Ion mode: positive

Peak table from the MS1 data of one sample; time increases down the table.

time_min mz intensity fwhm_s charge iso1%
18.77 576.664 2.0e0 4 - -
18.78 371.380 2.0e0 5 - -
18.79 113.966 9.1e1 22 - -
18.79 291.876 3.5e0 6 - -
18.79 161.984 2.0e0 5 - -
18.81 157.040 6.1e0 4 - -
18.81 414.735 4.5e0 5 - -
18.81 340.858 3.0e0 4 - -
18.81 258.892 2.6e1 3 - -
18.81 100.930 1.3e1 7 - -
18.81 140.973 3.8e0 3 - -
18.84 193.922 1.8e1 5 - -
18.84 111.980 1.2e1 3 - -
18.85 129.037 5.1e0 5 - -
18.86 135.948 3.5e1 9 - -
18.86 117.939 3.1e1 7 - -
18.86 263.872 1.4e1 5 - -
18.86 107.068 3.0e0 5 - -
18.87 139.029 6.1e0 6 - -
18.88 143.962 2.9e1 5 - -
18.88 142.969 2.2e1 4 - -
18.88 125.963 5.1e0 3 - -
18.88 210.931 4.1e0 5 - -
18.89 115.976 8.1e0 3 - -
18.91 263.865 1.0e1 4 - -
18.92 163.097 9.0e0 5 - -
18.92 116.948 5.3e0 4 - -
18.93 119.053 4.1e0 2 - -
18.94 117.938 4.4e1 28 - -
18.95 453.754 9.1e0 5 - -
18.96 391.816 3.0e0 4 - -
18.98 136.954 4.1e0 4 - -
18.98 114.086 4.1e0 4 - -
18.98 128.956 3.7e1 4 - -
18.98 114.971 8.1e0 4 - -
18.98 365.777 2.3e0 3 - -
18.99 149.955 1.0e1 6 - -
19.01 115.964 5.1e0 3 - -
19.02 112.956 7.1e0 4 - -
19.03 114.073 7.1e0 3 - -
